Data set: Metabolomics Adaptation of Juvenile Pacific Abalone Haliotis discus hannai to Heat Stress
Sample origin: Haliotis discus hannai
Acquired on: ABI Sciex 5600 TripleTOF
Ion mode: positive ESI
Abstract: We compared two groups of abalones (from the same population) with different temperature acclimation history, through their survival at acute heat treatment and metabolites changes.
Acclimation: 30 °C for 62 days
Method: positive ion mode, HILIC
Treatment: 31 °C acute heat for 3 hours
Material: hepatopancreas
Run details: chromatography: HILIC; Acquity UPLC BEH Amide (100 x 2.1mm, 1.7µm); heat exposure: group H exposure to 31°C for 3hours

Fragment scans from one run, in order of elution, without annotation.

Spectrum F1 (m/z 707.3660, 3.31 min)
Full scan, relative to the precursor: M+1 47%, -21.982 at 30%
184.0675, 3
377.1380, 3
415.1543, 3
415.3032, 3
509.2715, 3
523.1920, 3
533.2330, 3
533.7880, 3
534.2459, 20
534.4733, 3
535.2533, 3
536.2681, 6
541.9977, 3
543.1696, 3
548.9062, 3
550.2734, 3
558.0706, 3
560.2737, 3
567.2505, 3
575.2845, 3
584.7064, 3
587.1521, 3
601.3166, 3
610.6636, 3
616.2708, 3
621.3640, 3
622.1069, 3
624.4961, 3
627.3368, 3
629.8453, 3
640.9074, 3
646.9946, 3
647.1197, 3
647.2877, 3
689.2882, 6
707.3615, 100

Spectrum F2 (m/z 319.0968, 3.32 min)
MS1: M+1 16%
59.0617, 23
88.1131, 11
98.9734, 11
100.1133, 23
105.0474, 10
127.0392, 11
128.0374, 11
143.0237, 23
157.0536, 11
159.0411, 11
167.0796, 11
170.1561, 34
173.0536, 11
175.1358, 11
181.0542, 11
194.0836, 11
197.0924, 11
198.9889, 11
203.0854, 11
214.9572, 23
216.0113, 11
231.1570, 11
239.0450, 11
241.0655, 11
244.1100, 11
273.1477, 11
275.1603, 11
278.0280, 23
282.0586, 11
286.1159, 23
297.1012, 11
300.0636, 11
301.1259, 11
302.1216, 11
315.1036, 23
319.0974, 100

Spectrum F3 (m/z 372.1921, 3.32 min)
59.0649, 5
69.0341, 10
83.0514, 5
85.0327, 10
100.1147, 12
101.0788, 5
111.0430, 5
112.0507, 10
128.0692, 10
129.0699, 7
144.1063, 5
147.1179, 5
169.1202, 16
182.1564, 7
183.1535, 7
187.1056, 5
198.1612, 5
210.1469, 33
211.1462, 48
227.1832, 7
228.1777, 13
229.1637, 5
245.2069, 7
246.2003, 7
247.1825, 100
283.1902, 5
337.2336, 5
338.2072, 20
355.2510, 7

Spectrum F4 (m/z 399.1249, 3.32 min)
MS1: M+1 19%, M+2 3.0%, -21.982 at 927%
172.0900, 2
198.0662, 2
200.0827, 2
243.0902, 56
265.0657, 2
279.0880, 12
356.1229, 9
359.1365, 5
377.1435, 38
381.1165, 2
382.0937, 3
399.1205, 100

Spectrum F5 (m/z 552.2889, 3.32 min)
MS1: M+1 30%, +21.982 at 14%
104.1076, 5
184.0751, 100
265.0703, 4
279.0904, 4
355.0735, 4
356.1255, 4
399.1261, 39
534.2849, 7

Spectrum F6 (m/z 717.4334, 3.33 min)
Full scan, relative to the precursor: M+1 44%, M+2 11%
59.0649, 3
184.0694, 17
288.2067, 3
340.0938, 3
361.1152, 3
371.1256, 3
376.1344, 3
394.1194, 3
399.1120, 3
534.3076, 7
536.9811, 3
537.2155, 3
550.2207, 3
552.2927, 10
554.2396, 3
555.3550, 3
558.2133, 3
559.7715, 3
562.2779, 3
563.4681, 3
572.8973, 3
581.8216, 3
584.0032, 3
586.2535, 3
596.6736, 3
597.0993, 3
610.3163, 3
629.2177, 3
644.3486, 3
657.1390, 3
657.9641, 3
659.3527, 3
681.2248, 3
685.2064, 3
699.1593, 3
717.4322, 100

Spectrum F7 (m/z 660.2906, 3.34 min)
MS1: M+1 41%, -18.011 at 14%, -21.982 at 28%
59.0628, 3
184.0772, 3
249.1618, 3
272.0714, 3
290.0612, 3
295.0414, 3
311.0808, 3
341.0589, 6
354.2006, 3
355.0527, 9
373.0777, 6
397.0825, 3
415.0975, 9
475.3195, 100
642.2642, 3
642.4138, 3
660.2954, 78

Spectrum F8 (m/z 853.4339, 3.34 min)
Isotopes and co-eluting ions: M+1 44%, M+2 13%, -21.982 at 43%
399.1209, 100
536.1483, 20
700.9558, 17
701.2460, 17
708.9254, 17
710.1793, 17
723.2903, 17
729.0082, 17
730.7319, 17
733.2830, 17
738.4941, 17
739.1740, 20
750.1874, 17
750.3915, 17
757.9360, 17
758.7332, 17
761.2125, 17
766.4634, 17
773.5721, 17
774.4753, 17
774.9994, 17
775.3359, 40
775.8916, 17
779.1439, 17
783.4293, 17
790.5726, 17
793.2775, 20
798.3517, 17
811.3203, 20
817.1586, 17
823.4171, 17
835.4492, 20
845.5200, 17
847.6216, 17
850.0905, 20
850.7625, 20

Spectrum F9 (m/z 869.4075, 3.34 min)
124.0493, 3
539.2211, 3
549.2592, 3
549.7599, 3
751.9629, 3
753.0731, 3
759.1746, 3
759.3682, 3
766.4012, 3
772.9274, 3
773.7676, 3
775.0072, 3
777.2818, 3
779.3832, 3
793.2181, 3
795.3488, 3
799.6745, 3
799.9487, 3
800.2230, 3
806.9472, 3
807.3505, 3
810.3679, 4
818.4044, 3
824.8372, 3
825.3457, 3
830.3998, 3
833.2613, 3
838.5104, 3
850.7666, 3
851.0945, 4
851.4717, 3
851.6194, 3
852.2305, 3
853.1866, 4
853.4288, 100
866.6741, 4

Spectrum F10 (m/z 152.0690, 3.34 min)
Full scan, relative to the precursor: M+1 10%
58.0692, 9
59.0780, 14
65.0421, 41
67.0578, 9
79.0589, 6
92.0529, 100
93.0614, 9
108.0837, 71
110.0591, 9
124.0775, 6

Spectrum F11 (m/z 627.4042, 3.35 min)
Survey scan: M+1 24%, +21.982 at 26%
70.0678, 8
86.0974, 8
169.1021, 16
183.1422, 8
184.0772, 25
201.1258, 8
211.1424, 16
227.1750, 8
254.1800, 8
282.1840, 8
296.0681, 8
298.2119, 8
312.1971, 8
330.1976, 100
400.1125, 8
401.2405, 25
413.2786, 7
415.1719, 7
415.9396, 7
423.1527, 7
435.1815, 7
436.1288, 7
438.2209, 7
447.1202, 7
459.2084, 7
462.9682, 7
465.3236, 7
473.3149, 7
484.9480, 7
508.3591, 8
554.9020, 7
556.3992, 7
562.2185, 7
595.2128, 8
609.2655, 8
609.3835, 8

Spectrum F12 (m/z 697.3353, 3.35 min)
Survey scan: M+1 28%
99.0896, 5
259.2074, 6
333.2253, 6
337.1230, 5
357.1025, 6
430.1276, 6
453.3252, 12
523.9193, 5
529.3176, 5
533.1978, 5
535.9075, 5
541.0990, 5
563.1385, 5
564.5967, 5
566.5351, 5
570.1666, 5
571.2308, 5
573.3050, 5
576.9142, 5
577.0256, 5
580.2742, 5
583.0601, 5
593.1609, 5
598.2680, 5
601.1036, 5
606.4142, 5
607.2034, 5
619.3206, 5
632.4372, 5
637.0184, 5
637.2136, 5
661.2274, 6
679.2024, 6
679.3489, 6
692.2436, 6
697.3367, 100

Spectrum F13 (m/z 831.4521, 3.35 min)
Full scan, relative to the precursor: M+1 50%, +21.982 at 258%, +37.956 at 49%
166.0877, 21
429.1984, 25
453.3521, 25
611.2547, 25
612.2905, 25
629.3417, 25
637.0646, 25
659.3461, 21
664.1286, 21
679.3342, 21
683.7328, 21
684.3871, 21
687.2981, 21
688.3411, 21
689.4328, 21
690.4442, 50
691.7482, 21
697.3219, 100
697.9900, 21
698.4319, 21
706.3759, 21
713.1971, 21
714.3760, 25
724.4094, 50
739.2007, 21
742.1188, 21
742.3945, 100
742.5476, 21
745.1615, 21
750.0566, 21
751.9783, 21
755.4350, 21
759.3720, 21
788.3930, 25
796.0584, 25
813.4230, 25

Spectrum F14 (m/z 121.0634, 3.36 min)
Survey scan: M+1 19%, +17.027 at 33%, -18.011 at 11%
41.0435, 92
43.0591, 100
77.0415, 4

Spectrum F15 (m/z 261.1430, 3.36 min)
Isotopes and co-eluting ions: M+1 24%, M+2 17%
46.0681, 39
71.0889, 5
71.9529, 8
86.1000, 5
88.1158, 8
98.9777, 100
99.9798, 26
101.0802, 8
110.0620, 8
111.0475, 5
114.0965, 5
122.0726, 5
127.0456, 5
128.0725, 5
129.0764, 5
138.0776, 13
141.0442, 5
170.1526, 63
171.1604, 59
198.1514, 25
199.1536, 36

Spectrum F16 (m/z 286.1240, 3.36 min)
42.0371, 3
46.0671, 7
59.0628, 41
60.0584, 14
69.0691, 3
83.0643, 3
85.0315, 100
88.1092, 3
95.0648, 3
96.0828, 7
97.0675, 3
98.9819, 3
100.0740, 3
112.0508, 3
112.9899, 3
114.0965, 7
125.0200, 3
128.0709, 7
129.0316, 3
138.0248, 3
142.1210, 7
144.1064, 7
154.0358, 3
167.0089, 3
170.1544, 26
171.1567, 14
180.0875, 3
185.0469, 3
194.0485, 3
195.1090, 3
196.0051, 3
198.1554, 3
199.1516, 7
201.1237, 3
224.1267, 7
286.1208, 10

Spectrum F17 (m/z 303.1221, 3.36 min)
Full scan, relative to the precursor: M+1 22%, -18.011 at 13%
96.0842, 3
114.0935, 37
128.0725, 4
224.1267, 9
241.1552, 3
269.0940, 3
284.1087, 4
285.1115, 100

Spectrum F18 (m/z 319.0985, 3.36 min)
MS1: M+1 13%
44.0561, 50
72.0793, 50
84.0830, 50
86.0661, 50
97.1048, 50
98.9749, 100
100.0810, 100
114.0965, 100
127.0377, 100
128.0455, 50
130.0841, 50
142.0172, 50
143.0204, 100
149.0658, 50
157.0502, 50
169.0545, 50
170.1562, 50
173.0408, 50
175.0709, 50
191.1544, 50
198.0407, 50
198.1514, 100
199.0188, 50
200.1285, 50
224.1120, 50
239.1234, 50
240.1306, 50
241.0591, 50
243.0947, 50
257.1593, 50
258.9291, 50
260.0655, 50
266.0230, 50
282.0517, 100
301.0871, 50
302.1609, 50

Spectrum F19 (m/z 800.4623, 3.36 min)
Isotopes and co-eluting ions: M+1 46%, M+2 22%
83.0527, 3
125.0640, 3
163.1128, 10
181.1205, 80
202.0695, 7
250.0453, 3
286.0685, 3
359.2619, 3
361.2784, 10
520.3355, 3
544.2611, 3
580.2807, 3
585.3763, 3
589.1597, 3
592.2062, 3
599.4094, 3
600.4248, 3
605.4385, 3
608.4054, 3
610.2924, 3
616.2119, 3
619.3064, 3
619.8696, 3
620.0725, 3
622.2264, 3
626.0883, 3
646.3232, 3
647.1130, 3
647.4562, 3
651.3345, 3
656.2103, 3
664.3203, 7
664.4290, 3
756.3195, 3
782.4538, 3
800.4612, 100

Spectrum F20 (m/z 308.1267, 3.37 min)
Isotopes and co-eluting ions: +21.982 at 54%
59.0607, 33
73.0405, 33
74.0589, 67
84.0469, 67
97.0592, 33
98.9791, 33
101.0576, 67
111.0445, 33
113.0198, 33
116.0683, 33
138.0958, 33
142.0440, 33
144.0643, 67
147.0618, 33
154.0410, 33
155.1173, 33
157.0432, 33
158.0433, 67
161.0786, 33
167.0397, 33
169.0874, 33
175.0541, 33
182.0541, 33
183.0395, 29
185.1253, 100
188.0757, 29
192.0978, 29
198.1455, 33
199.0743, 33
207.1004, 33
210.0777, 67
227.1304, 33
231.0974, 33
237.1046, 29
245.1476, 33
290.1377, 33

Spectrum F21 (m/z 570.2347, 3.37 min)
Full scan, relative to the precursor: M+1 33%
59.0628, 25
89.0628, 25
133.0872, 100
161.1303, 21
177.0941, 25
184.0790, 75
202.0615, 25
216.0611, 25
221.1305, 25
302.1634, 25
318.1670, 25
327.1353, 25
352.0799, 25
355.0844, 25
369.2413, 25
371.2260, 100
378.6517, 25
407.1535, 25
411.0503, 25
426.2136, 21
442.2365, 21
444.1387, 21
445.2648, 21
446.2587, 21
449.2441, 21
450.0129, 25
450.2007, 21
489.2029, 25
510.0364, 25
511.1764, 25
525.3385, 25
526.2020, 50
530.3492, 25
548.2451, 50
552.2105, 25
552.3195, 25

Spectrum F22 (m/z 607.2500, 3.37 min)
46.0681, 5
177.1034, 5
221.1409, 5
299.2416, 5
300.0735, 5
349.2117, 5
444.0084, 5
459.8439, 5
461.1466, 5
468.8130, 5
469.1660, 5
479.0767, 5
486.9831, 5
487.2747, 5
487.7463, 5
488.2771, 5
505.2997, 5
511.0842, 5
513.2245, 5
515.0344, 5
516.9272, 5
520.2202, 5
521.2271, 5
521.9973, 5
525.7702, 5
526.1988, 5
545.2615, 5
547.0381, 5
547.2058, 5
548.2220, 5
551.4116, 5
552.2303, 5
554.2631, 5
570.2369, 11
589.2825, 5
607.2448, 100

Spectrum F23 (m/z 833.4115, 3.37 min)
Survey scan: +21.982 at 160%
181.1243, 40
202.0615, 40
281.0496, 40
355.0790, 40
356.0701, 20
429.0905, 40
459.1480, 20
466.2303, 20
503.1098, 20
547.4425, 20
563.4418, 40
591.4165, 100
631.3101, 40
632.4264, 17
637.9797, 17
650.2948, 20
650.4883, 40
669.2880, 17
669.7862, 17
676.9736, 17
679.4475, 17
681.1152, 17
682.1388, 17
686.9111, 17
687.3199, 17
708.3976, 17
712.9830, 17
713.3282, 17
716.3753, 20
734.3372, 20
744.3980, 40
755.2532, 17
772.8997, 17
805.7976, 17
815.3476, 20
830.8126, 20

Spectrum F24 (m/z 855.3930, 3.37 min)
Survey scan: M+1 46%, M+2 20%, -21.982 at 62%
184.0695, 17
221.0845, 17
276.2175, 17
355.0632, 17
356.0754, 17
460.5221, 17
485.3719, 17
531.2460, 17
551.2137, 17
552.2204, 17
552.7588, 17
566.2974, 17
576.4652, 17
581.3069, 17
596.2415, 17
734.3257, 20
744.3597, 20
766.3309, 17
770.4833, 17
773.0756, 17
777.1130, 17
782.5245, 17
783.1654, 17
795.0870, 17
796.1929, 17
797.5615, 17
798.6929, 17
809.2358, 17
815.3918, 17
816.3712, 17
833.2325, 40
833.4191, 100
833.6423, 20
837.2004, 17
837.3427, 17
852.7472, 20

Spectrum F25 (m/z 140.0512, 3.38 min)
44.0644, 4
53.0172, 4
54.0412, 4
54.9895, 21
56.0502, 4
56.9703, 4
59.0002, 4
68.0151, 4
69.0492, 4
71.0001, 4
71.9565, 21
78.0401, 4
79.0314, 4
80.0415, 4
81.0479, 9
82.0682, 4
83.0757, 4
84.0662, 4
86.0074, 4
94.0686, 9
96.0773, 4
96.9982, 4
98.0084, 50
98.9790, 100
106.0537, 4
112.0656, 4
115.0139, 4
116.9875, 4
122.0788, 4
125.0325, 4
126.9838, 4

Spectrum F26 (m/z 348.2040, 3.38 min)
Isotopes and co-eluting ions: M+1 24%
46.0718, 25
56.0523, 25
59.0790, 21
70.0654, 50
71.0628, 25
80.0566, 21
85.0327, 25
88.0419, 21
98.9846, 50
104.0517, 75
122.0710, 50
126.0670, 25
127.0281, 25
130.0872, 25
138.0611, 25
156.0602, 25
157.0536, 25
158.9614, 25
167.0560, 25
171.0739, 25
172.1121, 100
174.0793, 25
176.9893, 50
185.0583, 25
196.0955, 25
202.1013, 50
214.1277, 25
221.9628, 21
227.0096, 25
228.0567, 25
232.1216, 25
255.1620, 50
261.1270, 25
287.1437, 50
303.1435, 25
330.1181, 25

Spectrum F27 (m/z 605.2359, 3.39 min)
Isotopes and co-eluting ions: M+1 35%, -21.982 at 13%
137.0491, 8
138.0462, 8
171.1070, 8
271.0869, 8
287.1413, 8
326.1369, 8
337.1123, 8
433.1723, 8
473.0393, 7
477.2020, 7
485.0744, 7
487.2155, 7
489.0131, 7
492.1972, 7
498.9763, 7
499.2526, 7
503.0559, 7
504.0903, 7
506.0958, 15
507.5067, 7
509.0845, 7
509.2589, 7
512.3110, 7
514.2498, 7
520.3352, 7
521.2492, 8
529.2039, 8
539.0933, 7
539.2433, 23
540.3567, 7
541.2554, 7
544.9593, 7
573.1967, 8
587.2917, 8
603.3445, 8
605.2341, 100

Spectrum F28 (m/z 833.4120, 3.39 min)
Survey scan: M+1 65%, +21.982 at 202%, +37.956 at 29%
355.0709, 13
356.0672, 13
415.0198, 7
503.1032, 13
547.4290, 7
563.4381, 13
588.2593, 6
590.2173, 7
591.4367, 79
591.5598, 6
591.7717, 6
592.4966, 6
595.2979, 6
600.4038, 6
606.5105, 13
631.3098, 13
632.3694, 7
633.4017, 6
635.9932, 6
641.0427, 6
644.2452, 6
645.2729, 6
650.1439, 6
650.3195, 13
650.5166, 20
677.3060, 7
698.3867, 6
744.3516, 13
748.1443, 6
749.4171, 6
759.4255, 6
773.0634, 6
773.2509, 7
801.4271, 7
815.4113, 7
833.4065, 100

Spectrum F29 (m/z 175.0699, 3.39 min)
78.0364, 100
79.0426, 7
93.0586, 6
94.0672, 38
96.0456, 4
138.0578, 19

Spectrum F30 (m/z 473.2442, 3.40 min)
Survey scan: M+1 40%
62.0612, 5
72.0829, 5
79.0576, 5
85.0301, 6
100.0866, 5
109.0602, 5
110.0354, 5
113.0645, 6
117.0589, 6
128.0883, 5
137.0458, 6
138.0561, 11
149.0623, 5
157.0484, 6
159.0358, 11
161.0678, 5
167.0742, 5
167.9891, 5
177.1314, 5
179.1627, 5
180.1440, 5
220.0409, 6
221.0384, 6
269.0984, 5
270.1275, 5
273.1779, 5
279.2947, 5
295.1594, 5
296.1839, 5
297.0625, 5
307.1644, 5
332.2433, 6
336.1970, 11
455.2926, 6
456.3217, 6
473.2380, 100

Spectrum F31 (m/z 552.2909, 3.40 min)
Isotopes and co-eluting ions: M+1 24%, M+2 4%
104.1076, 100
137.0475, 8
184.0732, 86
258.1065, 6
415.3004, 28
473.2380, 6
516.2594, 6
534.2687, 31

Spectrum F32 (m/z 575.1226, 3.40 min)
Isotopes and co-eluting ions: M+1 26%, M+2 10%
159.0287, 27
175.0020, 4
291.0694, 100
307.0438, 92

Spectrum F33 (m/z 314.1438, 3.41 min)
137.0473, 100
281.0492, 4

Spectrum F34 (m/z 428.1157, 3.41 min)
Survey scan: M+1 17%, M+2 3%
116.0484, 76
160.0385, 100
235.0143, 7

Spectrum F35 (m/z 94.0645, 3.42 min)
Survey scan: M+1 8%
41.0425, 5
50.0198, 5
51.0286, 6
52.0354, 23
53.0417, 17
65.0420, 10
67.0576, 11
78.0375, 41
79.0463, 100
80.0527, 11

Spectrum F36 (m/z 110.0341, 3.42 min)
42.0352, 100
53.0151, 43
55.0343, 50
67.0415, 43
69.0667, 43
82.0669, 100
93.0152, 43
95.0373, 100
96.0607, 43

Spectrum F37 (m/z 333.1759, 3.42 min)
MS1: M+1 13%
59.0649, 3
69.0702, 3
94.0658, 10
97.0286, 3
104.9696, 3
120.9973, 7
137.0967, 8
138.0560, 100
152.1213, 3
160.0332, 5
196.1071, 3
295.1205, 5
333.1735, 37

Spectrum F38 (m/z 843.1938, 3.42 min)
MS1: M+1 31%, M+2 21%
111.0473, 13
138.0560, 13
171.0977, 13
175.0018, 13
185.1289, 13
189.1331, 13
236.0258, 16
248.0358, 13
249.1814, 31
264.0484, 13
269.0821, 13
276.0980, 13
277.1802, 47
281.6904, 13
297.1349, 13
307.0288, 13
311.0233, 31
329.0872, 13
351.2178, 47
439.0883, 16
443.0608, 47
461.0796, 16
542.1642, 13
574.0681, 16
575.1089, 47
579.1127, 13
580.7574, 13
593.1155, 13
642.9079, 13
643.1146, 13
647.1085, 13
705.2920, 13
709.1299, 31
709.6689, 13
710.8674, 13
711.1296, 100

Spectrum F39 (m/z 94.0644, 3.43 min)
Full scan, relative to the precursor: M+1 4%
41.0426, 4
42.0379, 7
51.0267, 10
52.0354, 22
53.0428, 16
65.0420, 9
67.0589, 13
78.0364, 48
79.0451, 100
80.0541, 14
92.0528, 4

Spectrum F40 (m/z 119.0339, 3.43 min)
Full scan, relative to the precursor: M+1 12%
40.0218, 11
41.0408, 11
43.0572, 22
53.0162, 11
53.9978, 11
56.0608, 9
59.0520, 100
62.9322, 9
65.0171, 33
67.0335, 11
77.0131, 11
81.9372, 11
91.0538, 9
92.0312, 33
119.0377, 33
